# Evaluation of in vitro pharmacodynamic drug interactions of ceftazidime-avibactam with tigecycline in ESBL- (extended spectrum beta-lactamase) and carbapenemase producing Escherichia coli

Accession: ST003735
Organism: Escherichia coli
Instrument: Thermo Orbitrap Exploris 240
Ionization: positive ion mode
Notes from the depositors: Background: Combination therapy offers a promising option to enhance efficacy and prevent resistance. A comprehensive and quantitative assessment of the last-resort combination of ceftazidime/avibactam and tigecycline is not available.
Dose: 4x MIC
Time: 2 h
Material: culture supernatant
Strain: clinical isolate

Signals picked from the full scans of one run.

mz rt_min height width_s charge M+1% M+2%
630.442 0.72 9.6e5 6 - - -
642.514 0.72 9.6e5 6 1 42 -
407.336 0.72 9.5e5 6 - - -
377.326 0.72 9.4e5 6 - - -
436.399 0.72 9.4e5 8 - - -
350.326 0.72 9.2e5 6 - - -
670.509 0.72 8.9e5 7 1 48 -
700.556 0.72 8.8e5 6 1 39 -
449.327 0.72 8.5e5 6 2 41 -
626.483 0.72 8.3e5 6 1 30 -
601.439 0.72 8.2e5 5 2 67 -
471.340 0.72 7.9e5 6 2 66 -
714.535 0.72 7.7e5 6 1 39 -
557.413 0.72 7.5e5 5 2 52 -
501.376 0.72 7.3e5 8 - - -
515.364 0.72 7.2e5 7 2 51 -
774.556 0.72 7.1e5 5 - - -
498.400 0.72 7.1e5 4 - - -
623.451 0.72 7.0e5 7 - - -
582.457 0.72 6.8e5 7 1 35 -
394.316 0.72 6.8e5 6 - - -
746.560 0.72 6.6e5 6 - - -
776.572 0.72 6.5e5 5 - - -
686.540 0.72 6.2e5 6 - - -
227.200 0.72 6.1e5 6 - - -
466.374 0.72 6.1e5 6 - - -
392.373 0.72 5.9e5 7 - - -
440.358 0.74 6.2e6 6 1 26 -
680.479 0.74 6.1e6 9 1 50 13
572.437 0.74 6.0e6 6 1 33 7
396.332 0.74 4.9e6 6 1 18 -
660.489 0.74 3.7e6 6 1 34 9
748.541 0.74 1.9e6 6 1 43 -
335.279 0.74 1.7e6 6 1 23 -
352.306 0.74 1.6e6 6 - - -
586.416 0.74 1.6e6 5 1 25 -
498.363 0.74 1.2e6 6 1 27 -
333.300 0.74 9.7e5 6 - - -
291.253 0.74 8.4e5 6 - - -
454.337 0.74 7.2e5 6 - - -
493.353 0.74 7.2e5 6 2 49 -
379.305 0.74 6.8e5 6 - - -
454.374 0.74 6.7e5 6 - - -
836.590 0.74 6.4e5 8 1 45 -
850.250 0.74 6.4e5 7 1 74 52
415.211 0.75 6.0e6 6 1 27 -
610.183 0.75 1.5e6 8 1 52 35
268.227 0.75 1.2e6 6 - - -
776.231 0.75 1.2e6 9 - - -
703.213 0.75 1.0e6 9 - - -
778.229 0.75 6.3e5 8 1 40 -
514.358 0.75 6.3e5 6 - - -
536.165 0.77 4.5e6 7 1 37 24
338.342 0.77 4.1e6 7 1 24 -
280.263 0.77 2.5e6 6 1 20 -
432.238 0.77 2.0e6 6 1 33 -
312.253 0.77 8.4e5 6 - - -
314.269 0.77 7.3e5 6 - - -
292.227 0.77 6.8e5 5 - - -
387.193 0.78 3.4e6 5 1 24 -
298.274 0.78 2.0e6 5 1 18 -
228.196 0.78 1.7e6 9 - - -
316.284 0.78 1.5e6 5 1 16 -
294.243 0.78 1.4e6 6 1 22 -
313.248 0.78 1.4e6 5 1 19 -
472.302 0.78 9.5e5 5 - - -
559.389 0.78 9.1e5 5 2 59 -
537.377 0.78 8.0e5 7 2 50 -
528.862 0.78 7.2e5 4 2 50 -
603.415 0.78 6.7e5 5 - - -
550.875 0.78 6.4e5 5 - - -
296.258 0.80 2.5e6 6 1 20 -
299.233 0.80 2.1e6 5 1 16 -
333.217 0.80 1.6e6 5 1 21 -
347.233 0.80 1.4e6 5 1 19 -
373.233 0.80 8.5e5 4 - - -
581.401 0.80 7.7e5 4 2 59 -
298.347 0.80 7.7e5 5 - - -
647.441 0.80 6.7e5 5 2 51 -
418.270 0.80 5.9e5 5 - - -
359.218 0.81 2.3e6 4 - - -
327.191 0.81 2.0e6 5 - - -
333.334 0.81 1.4e6 7 - - -
341.207 0.81 1.2e6 4 - - -
270.315 0.81 1.0e6 6 - - -
226.180 0.81 9.0e5 9 - - -
356.254 0.83 6.0e6 3 - - -
305.186 0.83 4.3e6 3 - - -
354.239 0.83 3.9e6 5 1 14 -
158.117 0.83 3.0e6 4 - - -
325.176 0.83 2.7e6 3 - - -
261.160 0.83 2.7e6 4 - - -
297.217 0.83 2.5e6 3 - - -
331.201 0.83 2.2e6 5 - - -
301.212 0.83 1.8e6 3 - - -
402.239 0.83 1.5e6 5 - - -
181.133 0.83 1.3e6 5 - - -
430.389 0.83 1.3e6 3 - - -
420.249 0.83 1.3e6 4 - - -
444.270 0.83 1.1e6 4 - - -
489.271 0.83 8.8e5 4 - - -
315.191 0.83 6.4e5 6 - - -
362.206 0.83 6.1e5 6 - - -
471.245 0.84 5.6e6 3 - - -
213.160 0.84 4.3e6 5 - - -
489.307 0.84 4.1e6 4 - - -
392.254 0.84 4.1e6 4 - - -
257.186 0.84 3.6e6 11 - - -
473.297 0.84 3.3e6 3 - - -
358.270 0.84 2.6e6 4 - - -
505.302 0.84 2.0e6 3 - - -
452.277 0.84 1.7e6 3 - - -
552.375 0.84 1.3e6 6 - - -
425.276 0.84 9.8e5 4 - - -
358.233 0.84 9.5e5 5 - - -
386.228 0.84 8.6e5 5 - - -
484.265 0.84 8.0e5 4 - - -
230.248 0.84 8.0e5 3 - - -
228.417 0.84 7.4e5 4 - - -
414.260 0.84 6.4e5 6 - - -
371.181 0.86 3.2e6 5 - - -
459.260 0.86 2.4e6 7 1 35 -
369.165 0.86 2.3e6 7 - - -
553.801 0.86 1.2e6 7 2 50 -
423.260 0.86 1.1e6 9 - - -
454.266 0.86 7.3e5 5 - - -
346.233 0.86 5.9e5 16 - - -
100.076 0.87 5.5e6 3 - - -
489.237 0.87 1.2e6 11 - - -
429.270 0.87 1.2e6 8 1 27 -
553.333 0.87 8.5e5 6 - - -
511.287 0.87 7.7e5 7 - - -
612.334 0.87 6.1e5 5 - - -
527.282 0.90 1.1e6 10 - - -
376.255 0.90 1.0e6 6 - - -
303.214 0.90 1.0e6 9 - - -
179.154 0.90 6.8e5 12 - - -
586.287 0.90 6.4e5 8 - - -
132.102 0.92 5.9e6 33 - - -
415.255 0.92 4.2e6 11 1 24 -
118.086 0.92 4.0e6 27 1 7 -
497.271 0.92 3.1e6 7 1 23 -
411.260 0.92 2.4e6 8 1 21 -
463.289 0.92 2.1e6 10 1 31 -
213.123 0.92 1.2e6 19 - - -
261.127 0.92 1.2e6 11 - - -
291.170 0.92 9.5e5 13 - - -
275.207 0.94 6.9e6 8 1 16 -
332.218 0.94 5.1e6 18 - - -
227.139 0.94 2.9e6 13 1 13 -
191.154 0.94 2.6e6 11 1 15 -
270.192 0.94 1.9e6 11 - - -
261.123 0.94 1.7e6 17 - - -
479.263 0.94 1.4e6 9 1 26 -
371.229 0.94 1.3e6 15 1 22 -
364.184 0.94 1.0e6 7 - - -
440.250 0.94 9.5e5 11 - - -
397.244 0.94 7.3e5 11 - - -
354.200 0.94 6.4e5 15 - - -
165.138 0.94 6.4e5 11 - - -
166.086 0.95 4.2e6 49 - - -
255.170 0.95 3.2e6 6 1 13 -
479.297 0.95 2.1e6 14 - - -
374.228 0.95 2.0e6 15 1 24 -
360.191 0.95 1.2e6 17 - - -
355.150 0.95 9.9e5 7 - - -
328.187 0.95 8.9e5 8 - - -
321.181 0.95 8.5e5 9 - - -
403.150 0.95 8.2e5 11 - - -
243.149 0.95 7.9e5 9 - - -
437.237 0.95 6.4e5 7 - - -
376.186 0.97 3.5e6 7 1 29 -
485.260 0.97 2.8e6 6 - - -
584.328 0.97 2.4e6 5 - - -
340.186 0.97 1.7e6 7 1 14 -
259.165 0.97 1.2e6 12 - - -
360.158 0.97 1.2e6 6 - - -
225.123 0.97 7.9e5 18 - - -
471.245 0.98 2.8e6 7 - - -
785.556 0.98 1.0e6 5 - - -
324.192 0.98 9.9e5 12 - - -
183.149 0.98 9.1e5 13 - - -
151.123 0.98 9.1e5 14 - - -
414.234 0.98 6.1e5 17 - - -
600.396 0.98 5.8e5 11 - - -
366.236 1.00 5.5e6 11 1 17 -
586.380 1.00 4.0e6 7 1 30 -
683.469 1.00 3.6e6 5 1 34 -
382.210 1.00 3.2e6 12 1 20 -
376.223 1.00 2.4e6 6 - - -
199.180 1.00 2.4e6 7 - - -
709.482 1.00 1.7e6 6 1 38 -
316.129 1.00 1.5e6 7 1 21 -
385.197 1.00 1.4e6 7 - - -
441.297 1.00 1.3e6 6 - - -
505.302 1.00 1.2e6 5 - - -
780.522 1.00 1.2e6 5 1 57 -
588.342 1.00 1.2e6 6 - - -
247.111 1.00 1.2e6 15 - - -
412.223 1.00 1.2e6 5 - - -
783.541 1.00 1.1e6 6 - - -
185.165 1.00 1.1e6 13 - - -
707.467 1.00 1.1e6 6 1 46 -
295.111 1.00 1.0e6 7 - - -
201.123 1.00 9.2e5 20 - - -
586.326 1.00 9.0e5 5 - - -
183.113 1.00 8.8e5 12 - - -
558.327 1.00 8.4e5 6 - - -
345.251 1.00 8.1e5 6 - - -
201.160 1.00 8.0e5 4 - - -
449.273 1.00 8.0e5 9 - - -
477.247 1.00 7.7e5 12 - - -
620.365 1.00 7.2e5 10 - - -
187.108 1.00 6.4e5 10 - - -
343.235 1.00 6.0e5 8 - - -
584.365 1.00 6.0e5 7 - - -
675.464 1.00 5.9e5 12 - - -
86.096 1.01 7.1e6 53 1 7 -
588.432 1.01 6.5e6 5 1 30 6
669.454 1.01 5.3e6 6 1 40 -
199.108 1.01 4.5e6 20 1 9 -
181.097 1.01 3.7e6 16 1 11 68
657.454 1.01 3.6e6 12 1 33 -
655.438 1.01 3.5e6 6 1 37 -
289.154 1.01 3.4e6 6 1 19 -
489.274 1.01 3.3e6 5 - - -
330.238 1.01 3.3e6 6 1 14 -
318.202 1.01 2.3e6 15 - - -
364.220 1.01 1.8e6 11 1 21 -
461.273 1.01 1.7e6 14 1 18 -
754.506 1.01 1.4e6 10 1 40 -
511.332 1.01 1.2e6 6 - - -
246.183 1.01 1.1e6 10 - - -
380.194 1.01 1.1e6 14 - - -
693.451 1.01 1.0e6 6 - - -
766.506 1.01 9.6e5 6 - - -
622.416 1.01 9.3e5 6 - - -
211.108 1.01 8.9e5 19 - - -
515.327 1.01 8.0e5 8 - - -
337.223 1.01 7.9e5 13 - - -
210.135 1.01 7.3e5 5 - - -
570.349 1.01 7.3e5 14 - - -
574.417 1.01 7.2e5 11 - - -
385.281 1.01 7.2e5 7 - - -
740.491 1.01 7.0e5 6 - - -
302.207 1.01 6.6e5 17 - - -
169.097 1.01 6.5e5 23 - - -
659.470 1.03 3.4e6 15 1 41 -
360.213 1.03 3.4e6 14 1 16 -
643.438 1.03 3.4e6 9 1 36 -
394.233 1.03 2.5e6 15 1 24 -
532.310 1.03 1.3e6 8 1 32 -
366.179 1.03 1.0e6 18 - - -
445.302 1.03 8.5e5 7 - - -
408.249 1.03 7.4e5 8 - - -
572.311 1.03 7.0e5 18 - - -
548.284 1.03 6.5e5 10 - - -
313.154 1.03 6.0e5 7 - - -
217.154 1.03 5.9e5 28 - - -
326.207 1.04 4.5e6 19 1 17 10
560.401 1.04 2.9e6 9 1 30 -
338.205 1.04 2.4e6 12 1 17 -
199.144 1.04 2.3e6 20 - - -
350.205 1.04 1.7e6 22 1 20 -
350.174 1.04 1.6e6 19 1 15 -
354.179 1.04 1.5e6 14 - - -
333.221 1.04 9.0e5 18 - - -
681.452 1.04 8.2e5 15 1 46 -
641.422 1.04 7.2e5 7 - - -
378.213 1.04 7.0e5 20 - - -
653.421 1.04 6.4e5 10 - - -
314.207 1.06 3.9e6 20 1 17 -
631.438 1.06 1.2e6 6 - - -
171.149 1.06 1.1e6 11 - - -
263.142 1.06 9.3e5 15 1 23 -
242.186 1.07 3.4e6 22 - - -
336.192 1.07 1.5e6 20 1 21 -
572.401 1.09 1.3e6 17 - - -
544.370 1.09 8.8e5 12 1 28 -
103.123 1.12 6.1e5 42 - - -
172.097 1.15 5.9e5 39 - - -
155.081 1.18 1.7e6 21 - - -
132.102 1.20 5.3e6 4 - - -
90.055 1.20 1.8e6 38 1 7 -
154.086 1.35 3.0e6 4 - - -
304.300 1.38 3.3e6 30 1 26 -
252.147 1.38 7.3e5 23 - - -
154.086 1.41 3.6e6 4 - - -
354.238 1.43 9.2e5 5 - - -
341.207 1.44 6.1e5 5 - - -
340.223 1.46 5.5e6 5 1 16 -
370.270 1.46 3.3e6 5 1 22 -
333.334 1.46 1.7e6 31 - - -
297.217 1.46 1.3e6 5 1 17 -
327.191 1.47 1.1e6 6 1 22 -
154.086 1.49 4.1e6 5 1 10 -
301.212 1.49 2.2e6 6 1 15 -
359.217 1.49 1.1e6 5 - - -
400.280 1.49 6.2e5 5 - - -
603.396 1.49 5.9e5 5 - - -
356.254 1.52 3.2e6 5 1 16 -
195.113 1.52 2.3e6 5 - - -
467.322 1.52 1.5e6 5 1 28 -
365.185 1.52 1.3e6 4 - - -
239.149 1.52 6.6e5 6 - - -
368.254 1.54 5.4e6 4 1 17 -
154.086 1.54 4.5e6 5 1 9 -
287.196 1.54 3.8e6 5 1 17 -
331.201 1.54 3.6e6 4 1 18 -
144.102 1.54 3.5e6 4 - - -
325.175 1.54 2.3e6 5 - - -
363.228 1.54 1.4e6 5 - - -
357.202 1.54 1.2e6 5 - - -
386.265 1.54 9.3e5 5 - - -
112.112 1.54 9.0e5 5 - - -
335.196 1.54 7.3e5 5 - - -
102.055 1.54 7.2e5 14 - - -
191.154 1.55 6.0e6 4 - - -
192.102 1.55 5.7e6 3 - - -
132.102 1.55 5.4e6 15 - - -
213.123 1.55 5.2e6 4 1 11 -
261.123 1.55 5.0e6 4 1 16 -
243.170 1.55 4.0e6 4 1 12 -
202.086 1.55 2.3e6 3 - - -
273.181 1.55 2.1e6 5 - - -
323.142 1.55 2.0e6 3 - - -
311.160 1.55 2.0e6 4 - - -
294.181 1.55 1.8e6 4 - - -
453.307 1.55 1.6e6 5 1 29 -
275.139 1.55 1.6e6 5 1 23 -
359.160 1.55 1.6e6 3 - - -
312.191 1.55 1.5e6 5 - - -
321.181 1.55 1.5e6 5 - - -
402.239 1.55 1.2e6 4 - - -
372.249 1.55 1.1e6 4 - - -
397.212 1.55 1.1e6 4 - - -
181.133 1.55 1.1e6 5 - - -
384.249 1.55 1.0e6 4 - - -
179.154 1.55 9.1e5 5 - - -
349.212 1.55 8.9e5 5 - - -
343.186 1.55 8.8e5 4 - - -
339.170 1.55 8.2e5 4 - - -
195.122 1.55 7.6e5 5 - - -
393.202 1.55 6.9e5 4 - - -
362.207 1.55 6.5e5 4 - - -
275.142 1.57 5.6e6 4 - - -
178.068 1.57 5.5e6 4 - - -
370.233 1.57 1.6e6 4 - - -
163.123 1.57 1.5e6 7 - - -
288.289 1.57 7.3e5 5 - - -
167.081 1.57 7.1e5 4 - - -
148.112 1.57 6.6e5 3 - - -
295.163 1.57 6.6e5 4 - - -
517.359 1.57 6.6e5 4 - - -
614.412 1.57 6.0e5 5 - - -
151.123 1.58 6.6e6 5 1 10 -
230.248 1.58 7.9e5 5 - - -
246.243 1.60 2.8e6 5 1 12 -
243.149 1.60 2.0e6 6 1 21 -
120.065 1.60 1.4e6 215 - - -
373.197 1.60 1.0e6 6 - - -
171.113 1.60 9.9e5 6 - - -
86.060 1.60 7.9e5 5 - - -
603.359 1.63 2.5e6 4 1 29 -
280.165 1.63 1.8e6 6 - - -
381.163 1.63 1.1e6 6 - - -
397.137 1.63 9.1e5 5 - - -
271.165 1.64 5.3e6 5 1 13 -
515.343 1.64 2.6e6 3 - - -
243.170 1.64 2.4e6 5 - - -
359.217 1.64 2.0e6 4 - - -
603.395 1.64 1.1e6 3 - - -
239.139 1.64 1.1e6 10 - - -
309.121 1.64 9.4e5 3 - - -
279.132 1.64 8.8e5 6 - - -
293.147 1.64 8.3e5 3 - - -
341.170 1.64 8.2e5 5 - - -
381.199 1.64 6.6e5 4 - - -
340.223 1.66 6.2e6 4 - - -
257.149 1.66 4.9e6 6 - - -
416.239 1.66 2.2e6 6 - - -
329.207 1.66 1.8e6 5 1 17 -
358.233 1.66 1.7e6 6 - - -
589.380 1.66 1.6e6 4 - - -
363.191 1.66 1.5e6 4 - - -
169.097 1.66 1.1e6 6 - - -
343.186 1.67 6.5e6 3 - - -
344.218 1.67 5.9e6 4 - - -
552.338 1.67 5.2e6 4 - - -
355.165 1.67 5.1e6 3 - - -
315.191 1.67 4.1e6 4 1 13 -
414.260 1.67 3.6e6 4 1 20 -
345.202 1.67 3.1e6 4 - - -
305.149 1.67 2.7e6 3 - - -
402.223 1.67 2.6e6 5 - - -
293.149 1.67 2.4e6 4 - - -
312.191 1.67 2.2e6 5 - - -
349.175 1.67 2.0e6 4 - - -
600.360 1.67 1.8e6 5 - - -
400.244 1.67 1.8e6 4 - - -
